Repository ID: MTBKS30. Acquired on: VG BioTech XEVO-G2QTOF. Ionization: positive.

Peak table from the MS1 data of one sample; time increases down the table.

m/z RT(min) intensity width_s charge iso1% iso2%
184.978 0.07 1.3e2 2 - - -
142.963 0.08 2.6e2 3 - - -
118.944 0.10 2.1e2 4 - - -
163.935 0.10 1.8e2 4 - - -
139.960 0.10 1.7e2 2 - - -
96.962 0.10 1.5e2 2 - - -
147.932 0.12 1.6e2 2 - - -
169.976 0.13 1.4e2 2 - - -
145.933 0.13 1.6e2 2 - - -
139.965 0.14 1.4e2 4 - - -
156.964 0.15 1.5e2 9 - - -
171.992 0.15 1.3e2 2 - - -
96.960 0.16 2.4e2 3 - - -
186.981 0.16 1.3e2 4 - - -
128.950 0.20 5.8e2 13 - - -
139.960 0.20 1.9e2 4 - - -
145.956 0.20 1.3e2 3 - - -
145.929 0.22 2.3e2 5 - - -
171.992 0.22 1.6e2 3 - - -
110.023 0.22 1.2e2 4 - - -
154.966 0.23 1.7e2 2 - - -
156.967 0.24 2.1e2 6 - - -
118.946 0.26 1.4e2 2 - - -
186.980 0.26 1.3e2 2 - - -
96.961 0.28 2.1e2 4 - - -
159.962 0.28 2.5e2 4 - - -
161.971 0.29 1.5e2 2 - - -
169.977 0.29 1.4e2 5 - - -
159.968 0.30 2.8e2 4 - - -
145.929 0.30 1.9e2 3 - - -
143.960 0.31 2.9e2 5 - - -
97.970 0.31 1.5e2 6 - - -
184.985 0.32 2.4e2 4 - - -
118.940 0.37 2.9e2 10 - - -
117.934 0.37 2.4e2 6 - - -
159.961 0.37 2.0e2 2 - - -
118.944 0.37 2.7e2 6 - - -
107.949 0.38 2.4e2 2 - - -
96.960 0.39 2.2e2 3 - - -
130.010 0.40 2.8e2 3 - - -
145.931 0.40 2.0e2 7 - - -
184.986 0.40 1.8e2 3 - - -
171.993 0.42 1.4e2 3 - - -
112.956 0.44 1.2e2 2 - - -
142.963 0.44 1.5e2 3 - - -
130.006 0.45 2.5e2 2 - - -
97.968 0.45 1.9e2 3 - - -
145.928 0.45 1.7e2 6 - - -
135.948 0.45 3.1e2 2 - - -
106.990 0.46 1.3e2 2 - - -
163.940 0.47 3.5e2 23 - - -
113.966 0.47 2.9e2 4 - - -
182.987 0.47 2.5e2 4 - - -
139.960 0.50 2.0e2 4 - - -
142.957 0.50 1.3e2 3 - - -
156.965 0.51 1.5e2 5 - - -
147.930 0.51 1.3e2 3 - - -
135.945 0.52 4.8e2 29 - - -
143.959 0.52 3.5e2 7 - - -
159.966 0.52 2.8e2 13 - - -
186.984 0.52 1.4e2 3 - - -
145.953 0.52 1.2e2 7 - - -
171.991 0.54 1.2e2 3 - - -
145.954 0.55 1.6e2 2 - - -
107.951 0.55 2.4e2 3 - - -
159.960 0.57 1.9e2 3 - - -
97.967 0.58 2.5e2 4 - - -
182.985 0.58 4.0e2 9 1 14 -
182.963 0.58 1.2e2 2 - - -
163.943 0.59 1.8e2 2 - - -
163.935 0.59 1.9e2 2 - - -
118.939 0.60 2.3e2 3 - - -
113.963 0.60 3.5e2 2 - - -
117.935 0.60 2.4e2 14 - - -
184.981 0.60 1.7e2 4 - - -
158.003 0.61 4.1e2 23 - - -
159.964 0.61 2.2e2 7 - - -
118.943 0.61 1.9e2 6 - - -
139.962 0.62 1.9e2 7 - - -
145.954 0.62 1.4e2 1 - - -
159.967 0.62 2.3e2 5 - - -
163.942 0.63 2.0e2 5 - - -
102.010 0.63 1.6e2 3 - - -
182.966 0.66 1.3e2 5 - - -
96.963 0.66 1.2e2 4 - - -
142.962 0.67 1.7e2 8 - - -
149.929 0.67 1.3e2 6 - - -
96.959 0.68 1.8e2 2 - - -
117.932 0.68 1.2e2 4 - - -
107.949 0.69 1.7e2 6 - - -
182.988 0.70 1.5e2 3 - - -
68.981 0.73 5.7e2 5 - - -
73.533 0.73 3.9e2 6 - - -
107.001 0.73 2.6e2 6 - - -
265.015 0.75 7.0e2 5 - - -
82.013 0.75 5.1e2 6 - - -
88.990 0.75 4.7e2 5 - - -
82.536 0.75 4.0e2 5 - - -
100.024 0.75 2.1e2 7 - - -
127.024 0.75 1.6e2 5 - - -
173.128 0.84 3.9e2 4 - - -
176.890 0.86 4.8e2 3 - - -
176.089 0.86 4.5e2 12 - - -
102.055 0.87 8.8e2 9 - - -
134.044 0.87 8.5e2 6 - - -
258.108 0.87 1.8e2 7 - - -
120.064 0.89 8.3e2 5 - - -
169.052 0.89 3.8e2 5 - - -
159.072 0.89 2.5e2 6 - - -
165.076 0.89 2.4e2 7 - - -
132.065 0.89 2.2e2 5 - - -
103.038 0.89 1.5e2 6 - - -
117.054 0.92 7.4e2 4 - - -
517.004 0.92 5.8e2 6 - - -
193.070 0.92 5.0e2 6 - - -
157.046 0.92 3.6e2 7 - - -
112.998 0.92 2.4e2 7 - - -
146.080 0.92 2.1e2 11 - - -
234.097 0.94 7.7e2 3 - - -
97.028 0.94 6.6e2 7 - - -
186.077 0.94 6.2e2 3 - - -
99.044 0.94 5.6e2 3 - - -
115.038 0.94 5.1e2 14 - - -
225.015 0.94 5.0e2 5 - - -
285.117 0.94 4.9e2 3 - - -
133.050 0.94 3.9e2 7 - - -
490.180 0.94 3.0e2 7 - - -
87.043 0.94 2.7e2 7 - - -
152.068 0.94 2.7e2 5 - - -
139.035 0.94 1.7e2 11 - - -
163.059 0.96 8.7e2 6 - - -
226.069 0.96 8.3e2 5 - - -
295.100 0.96 8.3e2 8 - - -
70.065 0.96 7.7e2 6 - - -
154.085 0.96 6.9e2 3 - - -
307.094 0.96 5.2e2 8 - - -
187.107 0.96 5.2e2 4 - - -
129.053 0.96 4.3e2 8 - - -
101.061 0.96 4.3e2 5 - - -
152.056 0.96 3.7e2 7 - - -
158.117 0.96 3.6e2 4 - - -
167.090 0.96 3.6e2 4 - - -
111.044 0.96 2.8e2 8 - - -
229.076 0.96 2.4e2 7 - - -
172.096 0.96 1.8e2 4 - - -
248.115 0.96 1.4e2 8 - - -
271.082 0.96 1.3e2 5 - - -
174.076 0.98 6.5e2 5 - - -
160.107 0.98 5.0e2 5 - - -
343.113 0.98 4.8e2 11 - - -
396.035 0.98 4.0e2 10 - - -
137.060 0.98 3.9e2 4 - - -
300.045 0.98 2.7e2 7 - - -
188.129 0.98 1.9e2 8 - - -
200.095 0.98 1.5e2 6 - - -
73.029 0.98 1.4e2 9 - - -
352.146 0.99 6.2e2 7 - - -
130.121 0.99 5.5e2 7 - - -
275.992 0.99 4.9e2 9 - - -
72.080 0.99 3.3e2 6 - - -
186.041 0.99 2.6e2 8 - - -
265.023 0.99 2.1e2 10 - - -
158.079 0.99 1.9e2 6 - - -
113.059 0.99 1.5e2 6 - - -
208.058 0.99 1.2e2 7 - - -
277.030 1.01 4.0e2 11 - - -
381.206 1.01 2.4e2 5 - - -
463.063 1.02 5.3e2 5 - - -
463.051 1.06 2.3e2 5 - - -
144.984 1.06 1.9e2 6 - - -
230.992 1.06 1.7e2 4 - - -
495.005 1.06 1.5e2 7 - - -
189.037 1.07 7.3e2 13 - - -
172.059 1.07 4.7e2 7 - - -
143.031 1.07 4.0e2 4 - - -
216.967 1.07 2.0e2 9 - - -
157.012 1.08 6.3e2 10 - - -
361.049 1.08 2.7e2 6 - - -
131.033 1.08 2.1e2 4 - - -
236.147 1.08 1.4e2 2 - - -
333.059 1.08 1.3e2 4 - - -
150.077 1.09 5.4e2 4 - - -
223.059 1.09 1.4e2 3 - - -
188.052 1.09 1.3e2 2 - - -
261.033 1.09 3.4e2 2 - - -
366.029 1.09 2.2e2 4 - - -
161.045 1.09 1.8e2 9 - - -
277.035 1.10 2.7e2 2 - - -
307.088 1.10 1.8e2 3 - - -
129.053 1.10 1.3e2 2 - - -
128.951 1.11 4.2e2 5 - - -
188.091 1.11 3.2e2 2 - - -
148.059 1.11 3.0e2 4 - - -
193.930 1.11 2.5e2 7 - - -
130.049 1.11 2.1e2 6 - - -
114.052 1.11 2.0e2 3 - - -
129.021 1.11 1.7e2 3 - - -
161.060 1.11 1.4e2 4 - - -
204.092 1.11 1.4e2 2 - - -
100.037 1.11 1.3e2 6 - - -
